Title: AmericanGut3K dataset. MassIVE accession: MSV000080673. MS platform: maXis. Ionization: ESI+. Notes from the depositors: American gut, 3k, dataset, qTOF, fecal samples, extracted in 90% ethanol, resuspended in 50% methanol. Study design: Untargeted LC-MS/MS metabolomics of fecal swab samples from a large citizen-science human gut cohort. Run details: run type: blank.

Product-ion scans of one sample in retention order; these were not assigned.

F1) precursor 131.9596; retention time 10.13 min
131.9612; 12
130.1601; 5
121.9660; 100
86.0970; 12

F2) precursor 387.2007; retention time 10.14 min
387.1969; 100
385.2982; 11
385.2578; 33
385.1283; 6
341.2009; 20
279.1612; 5
261.1476; 6
254.0494; 7
235.2227; 9
231.1336; 8
227.0962; 7
191.0697; 9
157.0479; 5
80.9463; 6

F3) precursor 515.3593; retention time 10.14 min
515.3525; 100
513.5317; 10
513.4965; 7
513.3320; 6
496.3718; 6
472.2137; 7
455.0164; 7
442.7170; 7
411.2541; 8
396.1758; 6
386.9989; 7
381.7993; 5
362.2471; 8
343.2365; 6
333.9383; 6
319.2326; 10
316.8473; 10
313.0619; 9
311.2274; 7
231.0750; 7
225.2053; 7
197.0793; 5
187.0379; 6
80.9477; 5

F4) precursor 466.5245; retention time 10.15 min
464.4365; 38
464.3177; 46
451.3130; 38
428.0083; 32
422.9799; 42
407.3608; 44
407.2542; 48
386.9757; 42
384.9485; 36
329.9811; 46
321.9211; 46
283.1681; 38
268.7043; 34
230.9795; 100
167.0654; 48
147.0107; 56
133.0832; 48
131.0808; 36
79.0531; 44

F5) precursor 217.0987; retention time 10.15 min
201.1406; 31
173.0857; 33
132.9668; 47
132.0685; 40
130.9677; 40
126.1395; 51
90.9772; 31
82.9455; 34
80.9488; 100

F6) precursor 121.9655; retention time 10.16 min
121.9664; 100
98.9524; 3

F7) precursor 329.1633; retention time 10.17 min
327.2252; 100
311.1915; 63
282.0063; 55
271.0884; 60
268.1382; 37
261.0691; 28
260.9943; 48
260.9450; 33
229.1056; 50
225.1071; 42
221.0489; 33
207.1226; 45
206.0933; 38
190.9010; 35
161.0212; 43
158.9626; 33
90.9778; 97
80.9466; 35

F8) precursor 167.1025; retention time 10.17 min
167.1027; 26
151.0104; 8
150.0918; 4
148.0875; 8
126.0751; 10
125.0740; 5
124.0866; 100
84.0427; 5
83.0590; 4

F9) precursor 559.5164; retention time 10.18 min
559.5155; 100
557.5067; 6
557.4532; 9
557.0149; 9
556.5024; 3
556.4133; 4
556.2649; 3
555.5350; 3
554.4310; 6
544.4786; 5
542.3633; 3
539.0161; 3
515.3276; 10
514.3773; 3
469.9737; 3
457.2752; 4
430.1494; 4
411.2686; 3
371.2179; 3
335.3102; 5
330.0590; 3
329.1622; 5
325.0995; 4
298.3481; 3
284.8012; 4
228.9543; 5
226.9443; 5
222.9734; 5
140.0434; 5
126.0254; 5
99.0809; 4
87.0447; 4
81.0732; 5

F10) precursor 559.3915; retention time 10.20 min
557.5038; 81
557.3749; 100
556.4161; 44
556.2941; 58
552.8158; 31
551.3787; 40
544.4634; 50
542.5486; 33
540.4272; 33
524.2877; 35
521.5268; 35
518.9691; 52
517.8093; 35
516.3282; 71
515.3178; 75
512.3677; 37
488.3662; 46
486.3569; 40
478.9860; 35
470.2084; 38
459.2999; 63
430.8742; 38
235.1634; 48
189.1721; 48
185.1001; 62
183.0624; 38
180.1339; 37
169.0327; 85
168.0374; 50
107.9681; 33
89.0587; 44
87.0470; 42
82.9445; 67
81.0349; 69

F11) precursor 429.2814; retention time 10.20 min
427.3025; 100
426.4102; 8
369.1914; 6
359.1662; 6
334.1695; 7
317.9566; 7
299.1414; 9
229.0028; 6
226.9573; 9
216.0017; 8
191.1152; 6
185.8885; 7
158.9658; 12
90.9728; 8

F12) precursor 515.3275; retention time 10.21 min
513.3942; 59
512.5048; 100
483.9990; 25
471.3176; 35
469.3064; 61
465.9955; 39
461.1355; 35
439.9589; 27
412.1321; 47
369.9944; 28
343.3399; 32
327.2073; 28
318.1205; 32
281.3038; 23
233.0321; 33
216.9264; 21
175.0380; 23
153.1359; 29
141.1668; 39
123.1182; 35
107.9671; 29

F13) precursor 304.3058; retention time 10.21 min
304.3038; 100
212.2387; 25
191.0170; 11
190.0219; 33
170.0332; 17
168.0385; 32
158.9726; 14
104.0078; 15
91.0537; 45

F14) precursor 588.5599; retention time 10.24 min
588.5530; 100
586.5597; 7
586.0630; 4
585.6066; 4
581.4989; 4
575.5416; 4
549.8447; 5
544.3504; 4
543.3360; 4
520.2674; 6
495.9009; 4
454.1138; 5
441.9249; 5
434.9560; 4
434.3738; 9
420.9530; 5
418.9826; 4
393.2465; 5
391.9874; 4
389.1464; 5
386.9504; 4
351.9915; 4
322.9939; 5
310.3044; 4
270.1215; 4
264.1776; 7
256.8931; 5
256.2438; 4
247.9086; 6
226.9609; 6
219.1036; 6
157.1216; 7
150.9272; 5
143.9761; 6
87.9802; 5
87.0415; 5

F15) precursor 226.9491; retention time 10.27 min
226.9480; 6
200.1140; 10
179.9784; 6
158.9626; 36
158.0548; 7
128.0701; 7
90.9776; 100
84.0891; 10
82.9422; 6

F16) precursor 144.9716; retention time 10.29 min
131.9622; 13
121.9659; 100

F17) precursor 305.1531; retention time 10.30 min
305.1560; 100
303.1414; 19
301.1748; 8
261.1396; 5
219.1177; 7
212.2381; 6
190.0184; 32
189.0832; 7
168.0307; 11
164.9982; 7
155.9575; 8
151.0112; 4
104.0088; 7
92.0572; 7
91.0560; 13
90.9752; 7
81.0705; 8

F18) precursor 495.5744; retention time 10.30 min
493.5461; 100
493.4227; 8
493.2215; 16
492.5501; 4
492.4577; 4
454.3451; 4
448.8973; 4
437.2690; 5
390.7084; 6
350.9951; 4
317.1562; 5
293.1227; 4
270.3127; 4
258.0110; 7
238.2527; 4
225.0352; 5
191.0186; 7
190.0112; 5
162.9926; 4
158.9684; 10
133.0864; 4

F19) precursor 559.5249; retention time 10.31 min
557.4926; 79
557.4550; 55
556.4472; 41
556.3516; 33
543.3868; 72
541.3784; 33
539.0851; 41
534.6296; 31
525.3671; 74
516.4020; 36
516.3239; 47
515.3285; 74
513.2233; 43
470.3207; 31
457.2665; 100
450.2580; 50
376.1385; 34
345.1971; 41
310.3074; 34
309.1949; 33
301.0584; 38
281.2953; 41
265.0834; 31
263.0741; 59
252.2670; 33
251.0639; 38
216.0184; 38
167.1480; 45
158.0348; 38

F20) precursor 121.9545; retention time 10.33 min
98.9498; 100

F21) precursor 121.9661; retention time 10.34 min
121.9657; 100
103.9536; 1
98.9466; 2
91.0537; 2
82.0725; 2

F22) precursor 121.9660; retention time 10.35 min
121.9654; 100
103.9575; 1
94.0761; 1

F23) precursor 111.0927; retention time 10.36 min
111.0903; 100
94.0662; 9

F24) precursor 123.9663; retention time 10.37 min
123.9644; 100
83.0603; 8

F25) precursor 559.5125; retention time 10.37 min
559.5176; 100
557.4391; 2
557.3712; 2
557.2905; 6
557.0507; 2
556.8973; 2
556.3582; 2
551.3297; 2
544.4446; 2
518.9150; 2
517.0252; 2
515.3161; 7
514.5325; 2
486.7873; 2
478.9581; 3
469.3245; 2
420.2876; 2
403.4874; 3
380.2174; 2
375.0478; 2
322.9641; 2
284.9703; 2
234.0239; 2
226.9556; 2
198.0880; 3
190.0207; 3
184.9812; 2
170.0415; 3
168.0785; 2
158.9638; 5
148.0118; 3
115.0741; 2
90.9754; 2
87.0429; 2

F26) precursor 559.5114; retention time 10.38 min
559.5174; 100
557.5709; 2
557.5247; 3
557.4034; 4
557.1824; 1
556.3442; 2
556.2525; 1
551.2789; 2
544.4855; 2
543.5349; 2
541.8282; 3
515.3151; 6
514.3807; 2
495.2511; 2
416.9757; 2
411.0272; 2
368.0526; 2
347.0082; 2
306.2744; 2
298.1673; 1
297.0626; 2
295.1996; 2
291.0063; 2
285.1296; 1
284.2870; 1
268.0487; 2
267.2935; 2
242.2821; 2
217.0898; 2
163.0737; 2
158.9668; 2
104.0095; 2
90.9761; 3
87.0434; 2

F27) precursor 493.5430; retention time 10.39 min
493.5446; 100
491.5393; 6
491.3250; 8
455.3138; 7
450.9986; 5
334.1911; 7
304.8166; 7
301.2176; 4
286.9814; 5
269.2920; 11
263.9352; 4
263.0676; 5
245.0842; 5
242.2776; 6
240.2677; 6
233.0208; 6
231.0953; 7
230.2460; 6
222.9759; 6
190.9480; 7
190.0166; 6
162.9959; 16
158.9612; 12
101.0668; 7

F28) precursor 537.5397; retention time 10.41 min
537.5357; 100
535.5995; 5
534.1628; 5
521.5000; 4
521.4083; 3
520.5270; 3
510.8485; 4
500.9707; 5
500.2819; 4
499.2834; 4
478.2444; 5
468.9849; 4
439.3481; 4
435.7326; 4
421.4067; 4
396.9932; 6
369.2912; 6
299.3560; 4
299.3072; 27
285.0191; 4
284.2892; 12
283.2789; 32
282.8131; 4
282.2793; 80
281.2918; 25
265.8730; 5
257.9427; 6
232.9846; 5
230.9845; 9
226.9500; 5
217.0675; 3
214.9983; 5
147.0155; 4
131.0698; 4
129.0910; 3
87.0391; 6

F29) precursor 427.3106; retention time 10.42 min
425.2552; 42
425.1714; 36
407.1840; 38
399.2831; 40
290.9632; 55
279.9948; 40
271.1335; 32
260.0932; 34
241.1603; 49
227.1960; 53
226.9536; 68
219.0966; 32
216.9279; 68
191.0277; 66
157.0785; 62
90.9770; 100

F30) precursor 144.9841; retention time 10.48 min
144.9817; 27
131.9612; 14
121.9660; 100

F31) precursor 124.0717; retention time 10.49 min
121.9604; 14
107.0643; 18
83.0608; 100
